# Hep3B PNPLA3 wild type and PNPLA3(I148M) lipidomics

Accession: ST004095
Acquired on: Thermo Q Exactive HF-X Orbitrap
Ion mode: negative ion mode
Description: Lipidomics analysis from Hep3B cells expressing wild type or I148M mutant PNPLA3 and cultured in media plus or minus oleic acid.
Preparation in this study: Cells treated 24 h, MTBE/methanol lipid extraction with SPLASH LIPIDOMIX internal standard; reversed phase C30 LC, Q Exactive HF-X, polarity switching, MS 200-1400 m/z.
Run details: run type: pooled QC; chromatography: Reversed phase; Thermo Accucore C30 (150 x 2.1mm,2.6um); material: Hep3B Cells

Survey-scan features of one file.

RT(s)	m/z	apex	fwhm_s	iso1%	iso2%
979	710.6288	7.0e4	4	-	-
979	1129.6239	6.2e4	16	75	-
979	779.6224	4.6e4	4	-	-
979	993.6506	2.4e5	18	53	28
979	747.6169	1.4e5	16	31	-
979	894.6191	9.4e4	10	55	25
979	719.5864	7.7e4	34	-	-
979	711.6332	5.4e4	4	-	-
979	1197.6115	4.8e4	13	-	-
979	862.6973	4.6e4	12	-	-
979	1102.7226	4.0e4	6	-	-
980	1061.6379	1.1e5	21	-	-
980	987.6337	7.9e4	16	-	-
980	857.5795	5.0e4	13	-	-
981	1034.7368	2.3e5	7	64	25
981	734.5925	7.2e4	5	-	-
981	799.6661	6.3e4	17	-	-
981	941.6379	4.0e4	14	74	-
982	983.8408	1.1e5	8	83	29
982	1051.8269	9.2e4	7	62	-
982	666.6048	6.3e4	7	-	-
982	214.4880	5.3e4	11	-	-
983	850.6330	1.5e5	7	52	-
983	1221.8206	7.8e4	6	85	-
983	779.5501	4.6e4	4	-	-
985	1134.7863	2.2e5	5	68	29
985	812.6195	1.4e5	8	-	-
985	1170.7656	1.4e5	6	69	60
985	1384.7550	8.6e4	5	66	-
985	1197.7842	5.3e4	5	71	-
986	1316.7674	1.7e5	5	72	27
986	1310.7499	4.2e4	4	-	-
987	737.5778	1.2e5	11	50	-
987	831.6094	1.0e5	7	-	-
987	481.3323	1.0e5	10	39	-
987	693.5686	5.6e4	4	-	-
987	1264.7548	5.3e4	5	105	-
987	485.4198	4.1e4	18	41	-
988	760.6081	2.7e5	5	55	-
988	939.6796	5.5e4	17	-	-
988	248.9450	5.1e4	14	-	-
988	513.4514	4.9e4	15	-	-
988	538.5287	4.9e4	21	-	-
989	362.9415	4.1e4	38	-	-
989	910.6595	1.9e5	8	55	-
989	668.5770	1.4e5	6	58	32
989	274.9768	5.2e4	49	-	-
989	685.5432	4.6e4	7	-	-
989	249.0315	4.5e4	12	-	-
989	978.6467	4.0e4	5	-	-
990	874.7007	2.1e5	5	57	15
990	632.5984	1.0e5	6	-	-
990	695.5955	9.8e4	6	43	-
990	633.6023	8.1e4	4	-	-
990	796.6694	5.2e4	8	-	-
991	898.6989	1.1e5	6	54	-
991	711.5584	6.4e4	5	-	-
991	1291.8620	5.1e4	7	99	-
993	776.6028	6.2e4	5	-	-
993	708.6150	5.7e4	7	-	-
993	662.6097	4.0e4	5	-	-
994	730.5768	1.5e5	7	45	-
994	678.5501	4.2e4	6	-	-
995	824.6176	2.6e5	7	52	18
996	1561.3733	6.5e4	4	106	86
996	1535.3514	4.3e4	4	-	-
996	1537.3512	4.2e4	4	-	-
997	223.0281	2.1e5	6	-	-
997	239.0595	1.8e5	6	-	-
997	313.0785	1.2e5	6	-	-
997	831.5958	6.9e4	35	-	-
997	1397.8863	6.0e4	7	-	-
997	835.6824	5.5e4	19	-	-
997	348.9540	4.9e4	9	-	-
997	854.5908	4.1e4	9	-	-
998	624.5937	1.9e5	6	42	-
998	728.6419	1.7e5	5	-	-
998	1165.7675	4.6e4	17	-	-
999	848.6170	2.3e5	5	45	-
999	666.6037	2.0e5	3	-	-
999	796.6292	1.6e5	5	-	-
999	786.6014	1.3e5	11	65	-
999	214.4878	1.1e5	10	-	-
999	1191.7826	5.9e4	4	88	-
1000	214.4921	1.5e5	8	-	-
1000	687.3379	1.2e5	5	-	-
1000	1330.2110	1.1e5	5	-	-
1000	722.5917	6.3e4	8	-	-
1000	229.1442	4.6e4	11	-	-
1000	1340.2404	1.8e5	5	91	43
1000	778.6576	1.6e5	5	61	-
1000	743.5956	1.3e5	5	-	-
1000	697.9619	9.3e4	5	-	-
1000	1086.7295	8.9e4	7	53	-
1000	972.7358	7.9e4	7	-	-
1000	760.9901	6.9e4	5	-	-
1000	312.1721	6.9e4	8	-	-
1000	859.6305	5.5e4	17	-	-
1000	693.9563	5.4e4	5	-	-
1001	654.6049	1.1e5	5	-	-
1001	582.8806	6.3e4	14	-	-
1001	242.9945	5.9e4	14	-	-
1003	836.6167	3.0e5	6	55	-
1003	742.6315	6.3e4	141	-	-
1003	1030.8721	4.1e4	14	-	-
1004	981.6507	1.2e5	19	60	-
1004	1049.6381	6.5e4	15	-	-
1004	1001.8423	6.0e4	5	63	55
1004	862.6553	5.9e4	6	-	-
1004	1125.8483	5.1e4	5	-	-
1004	732.5917	4.7e4	6	-	-
1005	826.6785	1.6e5	5	50	-
1005	940.6716	1.4e5	5	57	-
1005	1059.8902	1.2e5	5	59	-
1005	991.9018	9.4e4	6	76	-
1005	407.1688	7.3e4	9	-	-
1005	786.6603	5.3e4	17	-	-
1006	913.6633	3.5e5	18	-	-
1006	763.6034	1.1e5	16	-	-
1006	1096.8569	1.0e5	81	-	-
1006	778.6392	6.0e4	16	-	-
1007	758.6075	1.3e5	8	57	-
1007	1182.8086	8.8e4	5	81	-
1007	900.6536	5.2e4	11	-	-
1007	795.5882	4.8e4	39	-	-
1008	950.6911	1.4e5	6	66	-
1008	785.6523	1.2e5	19	-	-
1008	1117.6248	4.4e4	10	-	-
1009	914.6667	1.9e5	18	33	-
1009	241.9960	9.0e4	31	-	-
1009	640.5811	6.6e4	4	-	-
1010	780.5821	2.6e5	6	52	-
1010	339.1998	1.3e5	223	-	-
1010	698.6313	4.6e4	11	-	-
1010	752.6411	4.7e4	6	-	-
1011	718.6362	3.8e5	7	44	15
1011	741.6524	8.8e4	8	-	-
1011	708.6078	5.7e4	6	-	-
1011	1191.7816	4.2e4	11	-	-
1012	786.6254	3.4e5	7	47	18
1012	809.6392	8.9e4	9	63	-
1012	705.5769	5.2e4	17	-	-
1013	1083.7635	2.0e5	9	-	-
1013	764.6062	5.2e4	8	-	-
1014	1057.7484	1.1e5	10	78	-
1014	275.0764	4.3e4	19	-	-
1015	894.6199	2.1e5	6	58	-
1015	824.6182	7.1e4	7	-	-
1016	680.6199	2.5e5	5	54	17
1016	762.6002	1.9e5	15	-	-
1016	1194.8094	1.7e5	8	68	23
1016	1084.7668	1.5e5	9	40	-
1016	220.8771	1.1e5	153	-	-
1016	796.6301	4.4e4	14	-	-
1016	697.6123	4.3e4	5	-	-
1016	839.6202	4.1e4	33	57	-
1017	748.6079	3.0e5	5	47	14
1017	706.6358	1.9e5	5	58	-
1017	774.6240	1.6e5	5	70	14
1017	962.6085	6.9e4	6	-	-
1017	678.5485	4.9e4	52	-	-
1017	728.6426	4.4e4	7	-	-
1018	300.0965	1.3e5	81	-	-
1018	659.5764	4.9e4	5	-	-
1020	368.9615	7.7e4	52	-	-
1020	248.8895	4.0e4	25	-	-
1021	942.6208	6.7e4	5	57	-
1022	223.0281	2.1e5	6	-	-
1022	239.0594	1.9e5	5	-	-
1022	313.0783	1.1e5	6	-	-
1022	1635.3922	6.2e4	6	123	84
1022	1060.6495	5.1e4	4	-	-
1022	314.1122	4.7e4	44	-	-
1022	727.6000	4.5e4	34	-	-
1023	873.6772	2.8e5	5	46	-
1023	848.6576	2.1e5	5	41	-
1023	992.6631	1.7e5	6	72	-
1023	954.6975	8.7e4	15	-	-
1023	970.6660	8.4e4	5	58	-
1023	920.6760	7.2e4	19	-	-
1023	942.7253	4.1e4	5	-	-
1023	610.5615	5.6e4	8	-	-
1023	588.8977	5.5e4	23	-	-
1023	244.9005	5.0e4	55	-	-
1023	302.8273	4.1e4	11	-	-
1023	372.9014	4.0e4	58	-	-
1024	1411.9044	1.9e5	7	85	31
1024	766.6175	1.9e5	5	46	-
1024	698.6310	1.6e5	5	-	-
1024	204.9399	1.2e5	42	-	-
1024	214.4890	1.2e5	12	-	-
1024	496.4818	1.0e5	114	-	-
1024	771.6392	8.1e4	7	65	60
1024	774.6020	6.7e4	5	-	-
1024	595.5678	4.3e4	10	-	-
1025	953.6940	1.4e5	17	-	-
1025	847.6874	1.2e5	11	-	-
1025	214.4917	9.4e4	8	-	-
1025	778.6117	8.5e4	6	64	-
1025	983.7323	7.3e4	12	46	-
1025	514.8931	6.6e4	40	-	-
1025	778.6557	5.6e4	4	-	-
1025	265.1478	4.0e4	11	-	-
1026	868.6052	1.5e5	7	46	-
1026	825.6865	4.9e4	10	-	-
1027	736.5844	7.8e4	7	-	-
1027	1224.8201	7.5e4	5	-	-
1027	1021.6817	6.6e4	13	-	-
1027	936.5923	5.4e4	5	-	-
1028	520.9100	1.3e5	50	-	-
1030	1009.7477	1.9e5	8	67	28
1031	763.6027	8.7e4	9	-	-
1031	723.6258	8.7e4	4	38	-
1031	696.6070	7.9e4	5	-	-
1032	668.6204	2.5e5	5	43	14
1032	736.6119	2.0e5	5	53	14
1032	697.6103	6.1e4	5	69	61
1032	804.6326	5.4e4	5	-	-
1032	690.6410	4.7e4	6	-	-
1033	297.0590	4.1e4	25	-	-
1034	872.6386	2.4e5	16	50	-
1034	720.5900	4.7e4	47	-	-
1035	918.6185	1.5e5	6	60	30
1035	1035.7637	6.3e4	12	92	-
1036	914.6863	3.5e5	17	65	24
1036	509.4938	2.5e5	153	-	-
1036	694.6340	2.0e5	5	44	-
1036	778.6375	7.9e4	12	-	-
1036	710.6496	6.6e4	20	-	-
1036	795.6353	5.8e4	14	-	-
1036	986.6092	5.0e4	5	79	-
1037	888.6707	3.0e5	24	71	36
1037	876.6449	2.1e5	6	67	21
1037	990.6537	7.3e4	14	45	-
1037	870.7043	5.0e4	5	-	-
1038	973.6707	7.3e4	13	53	-
1038	1011.6397	5.8e4	13	-	-
1038	911.7063	4.9e4	10	55	-
1038	1079.6277	4.1e4	18	68	-
1039	1059.8895	1.9e5	5	68	22
1039	849.6618	1.3e5	10	-	-
1039	1001.8426	1.3e5	7	86	67
1039	859.7882	9.7e4	15	49	-
1039	820.6450	9.1e4	22	-	-
1039	567.5360	6.6e4	10	-	-
1039	214.4927	6.1e4	6	-	-
1039	1125.8485	5.5e4	5	87	-
1039	1267.6154	4.5e4	18	-	-
1040	991.9022	1.8e5	6	74	29
1040	896.6759	1.8e5	21	-	-
1040	780.6346	1.6e5	4	51	-
1040	1029.8687	1.3e5	10	48	-
1040	1063.6540	2.2e5	16	57	-
1040	712.6464	1.8e5	5	42	-
1040	1674.3809	5.7e4	11	126	74
1040	1008.8968	4.1e4	18	-	-
1041	732.6130	1.3e5	5	53	-
1041	1057.6370	8.4e4	14	58	-
1041	943.6525	6.9e4	14	76	-
1041	1276.8126	6.1e4	5	77	-
1041	917.6497	6.1e4	14	-	-
1041	1125.6235	6.1e4	15	83	-
1041	821.6493	6.0e4	15	-	-
1041	859.2334	4.6e4	8	62	-
1041	985.6372	4.2e4	17	-	-
1042	664.6251	2.9e5	6	44	-
1042	239.0594	2.7e5	4	-	-
1042	223.0280	2.5e5	5	-	-
1042	989.6500	1.4e5	14	-	-
1042	313.0784	1.1e5	5	-	-
1042	1131.6413	1.0e5	19	83	-
1042	297.0469	5.8e4	4	-	-
1042	1710.4129	5.1e4	4	-	-
1042	964.7014	5.0e4	14	63	-
1042	674.4845	5.0e4	29	-	-
1042	945.7277	4.7e4	14	82	-
1042	699.4962	4.7e4	16	-	-
1042	860.1467	4.1e4	11	-	-
1043	634.6143	2.2e5	6	45	-
1043	897.6794	1.2e5	19	37	-
1043	1199.6283	7.3e4	16	59	-
1043	1193.6101	5.3e4	16	-	-
1043	891.6702	5.3e4	16	-	-
1043	1012.6494	4.7e4	19	-	-
1043	1041.6586	4.6e4	11	-	-
1044	670.5915	3.4e5	7	43	34
1044	510.4972	9.9e4	86	-	-
1044	801.6772	6.9e4	13	-	-
1044	876.6843	6.2e4	13	40	-
1044	794.5964	4.4e4	12	-	-
1044	840.6506	4.3e4	9	-	-
1045	826.6337	2.7e5	7	53	15
1045	697.6102	2.2e5	7	47	-
1045	710.6272	1.6e5	5	56	-
1045	778.6164	1.2e5	5	61	-
1045	668.6203	1.2e5	7	35	-
1045	850.6693	4.5e4	13	-	-
1045	795.5896	4.3e4	27	-	-
1047	1300.0921	5.8e4	5	-	-
1048	1310.1207	3.8e5	6	90	51
1048	747.6159	1.8e5	57	-	-
1048	1378.1081	1.3e5	6	104	34
1049	662.6095	7.4e4	4	-	-
1049	1290.1533	6.8e4	5	94	-
1049	764.6039	5.3e4	5	-	-
1050	694.6353	9.9e4	5	-	-
1051	870.7043	2.0e5	8	50	17
1051	862.6541	6.4e4	22	53	-
1052	938.6879	6.5e4	19	63	-
1056	706.6359	3.7e5	5	46	12
1056	774.6226	2.8e5	5	57	13
1056	724.6291	4.0e4	4	-	-
1057	852.6489	2.3e5	7	55	-
1057	814.6353	1.8e5	9	68	20
1057	486.9968	5.3e4	89	-	-
1058	737.6417	1.6e5	6	58	16
1058	747.6149	1.5e5	13	-	-
1058	758.6088	7.7e4	7	54	-
1058	834.6285	7.2e4	6	70	-
1058	248.9450	4.8e4	20	-	-
1058	249.0308	4.0e4	71	-	-
1059	710.6218	2.2e5	6	59	38
1059	784.6228	1.5e5	7	51	-
1059	866.6648	1.3e5	29	56	30
1059	674.6452	7.4e4	6	47	-
1059	900.7169	5.6e4	6	69	-
1060	704.6569	5.1e4	10	-	-
1061	1833.4259	3.8e5	5	163	-
1061	1766.4406	3.7e5	4	129	-
1061	720.6138	2.3e5	6	43	13
1061	1765.4391	2.1e5	5	-	-
1061	239.0594	9.9e4	5	-	-
1061	223.0280	9.6e4	5	-	-
1061	1085.7786	7.8e4	9	78	34
1061	313.0785	5.1e4	5	-	-
1064	682.6366	1.5e5	5	41	-
1064	750.6237	1.2e5	5	65	-
1064	985.7488	6.8e4	10	70	-
1064	864.6492	5.2e4	7	54	-
1067	1011.7642	3.4e5	8	57	26
1067	786.6384	6.9e4	7	50	-
1069	221.8785	6.9e4	140	-	-
1069	1105.7667	6.7e4	6	70	-
1069	878.6634	4.7e4	5	-	-
1070	523.5095	2.0e5	112	41	-
1070	234.9292	8.0e4	189	-	-
1070	242.9945	5.6e4	16	-	-
1070	468.8965	5.2e4	16	-	-
1071	747.6299	3.1e5	4	25	-
1071	854.6647	2.3e5	7	62	13
1071	668.6131	7.3e4	5	-	-
1071	511.4727	5.1e4	8	-	-
1071	203.9406	5.0e4	44	-	-
1071	879.6670	4.3e4	5	-	-
1071	728.5574	4.1e4	6	-	-
1072	780.6723	1.1e5	5	57	-
1072	1344.2719	1.0e5	5	-	-
1072	1335.2448	9.7e4	4	-	-
1072	694.2972	9.3e4	6	-	-
1072	514.8932	8.6e4	37	-	-
1072	202.9391	7.5e4	98	-	-
1072	685.5061	7.2e4	12	-	-
1072	214.4865	6.8e4	5	-	-
1072	407.1688	5.4e4	8	-	-
1072	624.8683	5.2e4	10	-	-
1072	689.3321	5.0e4	5	-	-
1072	442.8943	4.9e4	7	-	-
1072	302.8313	4.8e4	5	-	-
1072	269.2124	4.7e4	14	-	-
1072	498.1533	4.4e4	9	-	-
1072	326.1876	4.0e4	161	-	-
1073	873.7074	3.3e5	19	-	-
1073	700.0007	6.2e4	5	-	-
1073	248.8870	4.3e4	19	-	-
1073	275.0764	4.0e4	80	-	-
1074	952.7070	1.5e5	4	82	-
1074	236.9300	1.4e5	218	-	-
1074	300.9753	8.2e4	80	-	-
1074	1393.9141	5.4e4	26	96	-
1074	875.7141	5.0e4	27	-	-
1078	1840.4593	2.3e5	5	134	-
1078	1907.4459	2.1e5	5	184	-
1078	941.6963	4.4e4	15	58	-
1079	1839.4591	1.2e5	5	-	-
1079	223.0281	8.0e4	6	-	-
1079	239.0595	6.6e4	12	-	-
1079	722.6642	4.4e4	9	47	-
1079	874.7112	1.5e5	23	-	-
1079	831.5959	4.0e4	66	-	-
1080	763.6042	1.1e5	88	-	-
1080	802.6324	9.1e4	6	56	-
1083	720.6515	2.2e5	5	60	-
1083	788.6393	1.8e5	5	61	-
1083	896.6363	1.6e5	7	50	19
1083	843.5929	1.2e5	37	-	-
1083	964.6235	7.2e4	7	46	-
1083	1443.9314	4.3e4	13	-	-
1084	762.6006	2.2e5	85	-	-
1084	230.9313	7.3e4	88	-	-
1084	770.5741	5.1e4	68	39	-
